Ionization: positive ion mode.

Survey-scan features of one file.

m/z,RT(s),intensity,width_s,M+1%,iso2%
555.460,1058,7.7e1,3,-,-
511.391,1058,4.5e1,6,-,-
702.696,1058,4.0e1,4,-,-
531.459,1059,9.8e1,3,-,-
399.315,1059,8.4e1,13,-,-
708.529,1059,6.9e1,8,-,-
393.321,1059,6.2e1,10,-,-
457.365,1059,5.7e1,4,-,-
759.238,1059,4.5e1,4,-,-
537.508,1059,1.1e2,15,-,-
521.470,1059,1.1e2,3,-,-
539.523,1059,8.3e1,5,-,-
740.649,1059,7.1e1,4,-,-
431.336,1059,7.1e1,12,-,-
554.463,1059,6.3e1,4,-,-
704.696,1059,5.6e1,5,-,-
764.554,1059,5.4e1,5,-,-
718.716,1059,4.8e1,9,-,-
461.286,1059,4.1e1,6,-,-
259.155,1059,3.8e1,4,-,-
839.589,1059,3.0e1,8,-,-
1012.328,1059,2.9e1,4,-,-
631.551,1060,1.1e2,6,-,-
662.645,1060,1.0e2,3,-,-
612.532,1060,9.8e1,4,-,-
792.256,1060,9.5e1,4,62,-
611.535,1060,8.7e1,5,-,-
781.196,1060,8.5e1,4,-,-
617.465,1060,7.9e1,4,-,-
621.423,1060,5.7e1,7,-,-
749.556,1060,4.9e1,6,-,-
555.572,1060,4.5e1,9,-,-
795.555,1060,4.0e1,7,-,-
679.453,1060,3.8e1,4,-,-
791.252,1060,9.8e1,4,-,-
595.597,1060,8.4e1,7,-,-
663.645,1060,7.2e1,5,-,-
568.484,1060,6.9e1,3,-,-
702.688,1060,5.9e1,2,-,-
706.722,1060,4.7e1,4,-,-
413.273,1060,4.5e1,3,-,-
773.255,1060,4.2e1,4,-,-
775.240,1060,3.6e1,5,-,-
532.480,1061,1.1e2,6,-,-
627.536,1061,9.4e1,18,-,-
643.559,1061,9.0e1,4,-,-
733.575,1061,7.9e1,3,-,-
655.563,1061,7.8e1,8,-,-
595.496,1061,7.7e1,5,-,-
395.339,1061,7.6e1,3,-,-
697.597,1061,6.5e1,4,-,-
700.231,1061,6.2e1,5,-,-
716.553,1061,5.9e1,3,-,-
630.483,1061,5.1e1,3,-,-
612.649,1061,4.6e1,4,-,-
702.546,1061,1.0e2,6,-,-
561.501,1061,9.8e1,4,-,-
504.441,1061,9.2e1,10,-,-
639.539,1061,8.6e1,5,-,-
502.423,1061,7.2e1,9,-,-
637.649,1061,6.7e1,6,-,-
577.406,1061,6.0e1,4,-,-
764.544,1061,3.5e1,3,-,-
494.457,1062,1.1e2,12,-,-
712.618,1062,1.0e2,10,-,-
726.638,1062,9.0e1,2,-,-
638.648,1062,7.6e1,6,-,-
450.397,1062,7.3e1,7,-,-
758.224,1062,6.1e1,9,-,-
660.500,1062,4.8e1,4,-,-
412.377,1062,3.6e1,4,-,-
377.313,1062,3.3e1,3,-,-
612.190,1062,3.2e1,4,-,-
459.348,1062,1.1e2,11,-,-
627.545,1062,9.3e1,7,-,-
596.505,1062,9.0e1,6,-,-
657.571,1062,8.9e1,6,-,-
526.537,1062,8.7e1,7,-,-
409.350,1062,8.2e1,2,-,-
411.360,1062,8.1e1,3,-,-
408.360,1062,7.5e1,7,-,-
664.681,1062,7.3e1,5,-,-
707.513,1062,7.2e1,8,-,-
653.555,1062,6.6e1,5,-,-
772.627,1062,6.1e1,8,-,-
486.397,1062,5.6e1,5,-,-
570.599,1062,4.7e1,4,-,-
596.605,1063,1.1e2,5,-,-
447.359,1063,1.1e2,12,-,-
616.469,1063,1.0e2,3,-,-
668.594,1063,1.0e2,10,-,-
525.514,1063,9.9e1,4,-,-
644.608,1063,9.7e1,10,-,-
754.650,1063,7.1e1,4,-,-
630.490,1063,6.2e1,3,-,-
405.324,1063,5.8e1,6,-,-
500.415,1063,5.3e1,5,-,-
736.607,1063,4.7e1,4,-,-
684.590,1063,1.1e2,7,-,-
582.597,1063,1.1e2,10,40,-
407.337,1063,1.0e2,25,-,-
477.412,1063,1.0e2,15,-,-
495.462,1063,9.7e1,12,-,-
425.377,1063,7.9e1,6,-,-
399.310,1063,6.1e1,3,-,-
651.664,1063,5.2e1,3,-,-
663.663,1063,4.2e1,4,-,-
424.367,1064,1.1e2,7,-,-
449.385,1064,9.9e1,13,-,-
478.429,1064,9.7e1,9,-,-
516.450,1064,8.2e1,4,-,-
672.548,1064,7.9e1,5,-,-
667.559,1064,7.7e1,7,-,-
568.474,1064,7.0e1,3,-,-
448.379,1064,6.2e1,11,-,-
733.582,1064,5.9e1,6,-,-
422.363,1064,5.8e1,11,-,-
647.627,1064,5.6e1,8,-,-
354.292,1064,4.9e1,6,-,-
444.335,1064,4.7e1,2,-,-
694.727,1064,4.3e1,8,-,-
624.214,1064,3.4e1,4,-,-
509.476,1064,1.1e2,4,-,-
438.384,1064,1.1e2,16,-,-
423.354,1064,8.4e1,4,-,-
512.511,1064,7.0e1,4,-,-
688.531,1064,6.1e1,4,-,-
702.696,1064,4.9e1,5,-,-
680.705,1064,4.7e1,4,-,-
349.293,1064,3.8e1,7,-,-
554.557,1065,1.1e2,7,-,-
541.453,1065,1.0e2,11,-,-
409.354,1065,8.3e1,4,-,-
488.414,1065,8.3e1,6,-,-
394.344,1065,7.5e1,21,-,-
582.487,1065,7.0e1,3,-,-
697.574,1065,6.6e1,4,-,-
756.655,1065,5.1e1,4,-,-
251.187,1065,3.7e1,8,-,-
687.208,1065,3.5e1,5,-,-
597.511,1065,1.1e2,9,-,-
419.334,1065,1.1e2,9,42,-
465.414,1065,1.1e2,11,-,-
568.570,1065,1.1e2,10,-,-
662.650,1065,1.1e2,6,-,-
499.400,1065,1.0e2,10,-,-
466.421,1065,1.0e2,14,-,-
596.614,1065,1.0e2,4,-,-
492.443,1065,9.7e1,11,-,-
498.498,1065,5.8e1,6,-,-
772.614,1065,5.8e1,4,-,-
761.584,1065,4.5e1,3,-,-
541.553,1065,4.1e1,4,-,-
647.573,1066,1.1e2,5,-,-
518.461,1066,1.1e2,5,-,-
515.432,1066,1.1e2,6,-,-
451.397,1066,1.0e2,4,-,-
544.473,1066,9.4e1,7,-,-
421.352,1066,9.0e1,30,-,-
415.299,1066,8.5e1,3,-,-
411.354,1066,8.3e1,4,-,-
516.439,1066,8.2e1,9,-,-
476.409,1066,8.1e1,18,-,-
469.434,1066,8.1e1,4,-,-
685.580,1066,8.1e1,4,-,-
664.669,1066,7.8e1,4,-,-
688.682,1066,7.0e1,7,-,-
711.607,1066,7.0e1,6,-,-
511.402,1066,6.2e1,5,-,-
704.715,1066,5.9e1,5,-,-
457.357,1066,5.6e1,5,-,-
291.256,1066,5.5e1,5,-,-
523.855,1066,5.0e1,8,-,-
432.345,1066,4.7e1,6,-,-
575.524,1067,1.1e2,2,-,-
555.460,1067,8.5e1,5,-,-
437.380,1067,8.5e1,33,-,-
705.541,1067,8.0e1,8,-,-
641.552,1067,7.7e1,3,-,-
435.364,1067,7.6e1,8,-,-
644.505,1067,6.7e1,5,-,-
611.190,1067,4.4e1,5,-,-
598.512,1067,1.0e2,6,-,-
610.628,1067,1.0e2,4,-,-
490.428,1067,8.1e1,3,-,-
395.339,1067,8.0e1,4,-,-
635.627,1067,6.1e1,4,-,-
195.125,1067,5.1e1,35,-,-
740.650,1068,7.7e1,3,-,-
671.589,1068,7.1e1,6,-,-
254.865,1069,9.4e1,7,-,-
292.839,1070,9.2e1,3,-,-
135.930,1070,4.0e1,2,-,-
173.963,1071,9.7e1,4,-,-
199.982,1072,9.6e1,3,-,-
328.889,1072,9.0e1,4,-,-
139.992,1072,5.2e1,3,-,-
130.010,1072,1.0e2,12,-,-
306.865,1072,5.0e1,5,-,-
289.860,1073,1.1e2,3,-,-
110.521,1073,7.6e1,14,-,-
301.892,1073,5.0e1,8,-,-
143.044,1073,3.6e1,6,-,-
242.886,1073,3.5e1,5,-,-
171.992,1073,9.9e1,3,-,-
152.957,1073,5.7e1,9,-,-
163.995,1073,5.4e1,10,-,-
291.855,1073,5.3e1,5,-,-
137.972,1073,4.7e1,4,-,-
140.997,1073,3.7e1,5,-,-
512.825,1073,3.4e1,8,-,-
169.981,1074,1.1e2,9,-,-
105.966,1074,6.9e1,6,-,-
112.962,1074,5.0e1,6,-,-
156.974,1074,1.0e2,10,-,-
145.933,1075,6.1e1,9,-,-
102.015,1075,4.9e1,8,-,-
375.797,1075,4.1e1,7,-,-
127.968,1075,3.6e1,11,-,-
488.722,1075,3.0e1,7,-,-
176.976,1075,3.6e1,11,-,-
109.022,1075,3.5e1,12,-,-
406.781,1075,3.2e1,6,-,-
276.897,1076,6.7e1,19,-,-
126.967,1076,5.6e1,17,-,-
138.997,1076,6.4e1,11,-,-
147.971,1077,1.1e2,15,-,-
271.889,1077,6.2e1,9,-,-
117.943,1077,5.7e1,4,-,-
180.992,1077,4.7e1,12,-,-
478.728,1077,2.9e1,11,-,-
171.995,1077,9.6e1,12,-,-
275.891,1077,8.6e1,9,-,-
143.962,1077,6.5e1,8,-,-
247.944,1077,5.9e1,13,-,-
304.891,1078,9.9e1,8,-,-
254.860,1078,8.0e1,6,-,-
247.948,1078,5.5e1,6,-,-
260.879,1078,5.2e1,7,-,-
183.988,1078,7.2e1,12,-,-
263.869,1078,5.9e1,7,-,-
305.888,1078,4.9e1,6,-,-
494.807,1078,4.4e1,6,-,-
481.725,1078,4.3e1,11,-,-
375.791,1078,3.2e1,7,-,-
286.889,1078,2.7e1,8,-,-
138.993,1080,4.1e1,6,-,-
404.805,1080,3.8e1,7,-,-
597.648,1080,3.8e1,13,-,-
318.796,1081,7.9e1,10,-,-
155.993,1081,6.2e1,4,-,-
140.960,1081,4.9e1,14,-,-
143.046,1081,3.1e1,13,-,-
480.729,1081,5.3e1,5,-,-
453.778,1082,5.5e1,4,-,-
361.805,1082,3.3e1,4,-,-
165.984,1083,3.5e1,8,-,-
153.002,1083,3.0e1,8,-,-
190.983,1083,3.2e1,4,-,-
230.889,1083,3.0e1,9,-,-
247.947,1084,5.3e1,4,-,-
509.729,1084,3.9e1,4,-,-
361.795,1084,3.6e1,4,-,-
112.959,1085,4.2e1,13,-,-
259.894,1086,7.6e1,3,-,-
241.888,1087,3.2e1,7,-,-
299.887,1088,3.4e1,6,-,-
263.869,1089,4.4e1,6,-,-
303.882,1089,3.7e1,7,-,-
145.933,1090,4.1e1,7,-,-
130.008,1090,2.9e1,5,-,-
102.014,1091,3.7e1,12,-,-
156.970,1091,3.2e1,5,-,-
246.865,1094,1.1e2,14,-,-
408.789,1097,3.0e1,4,-,-
115.966,1100,3.3e1,2,-,-
142.962,1101,5.6e1,5,-,-
182.987,1103,4.2e1,3,-,-
408.787,1103,2.8e1,4,-,-
258.888,1104,6.2e1,4,-,-
139.965,1106,4.9e1,9,-,-
287.888,1107,3.6e1,5,-,-
258.885,1107,6.0e1,5,-,-
182.977,1108,4.4e1,6,-,-
145.932,1108,4.4e1,5,-,-
117.934,1108,4.3e1,8,-,-
135.946,1109,3.7e1,10,-,-
146.941,1109,3.6e1,3,-,-
142.962,1110,4.4e1,7,-,-
182.973,1113,4.4e1,3,-,-
114.968,1114,3.3e1,14,-,-
142.962,1116,3.6e1,16,-,-
142.965,1117,4.2e1,6,-,-
258.885,1117,4.1e1,6,-,-
182.969,1117,3.3e1,5,-,-
146.939,1119,5.1e1,39,-,-
135.947,1120,5.9e1,11,-,-
145.934,1120,5.8e1,11,-,-
186.956,1120,3.6e1,6,-,-
107.952,1120,3.1e1,21,-,-
246.868,1123,3.2e1,9,-,-
130.969,1124,5.1e1,10,-,-
139.965,1124,4.2e1,13,-,-
182.972,1124,3.0e1,5,-,-
139.969,1128,3.2e1,7,-,-
107.951,1134,3.5e1,9,-,-
145.932,1136,4.3e1,10,-,-
106.993,1143,3.1e1,45,-,-
145.931,1145,4.9e1,9,-,-
145.936,1146,5.9e1,6,-,-
130.970,1147,3.7e1,5,-,-
130.970,1152,3.2e1,6,-,-
146.939,1154,4.6e1,13,-,-
130.967,1160,3.6e1,9,-,-
158.001,1160,2.9e1,4,-,-
186.961,1163,2.8e1,7,-,-
186.958,1164,2.8e1,7,-,-
145.936,1165,4.9e1,4,-,-
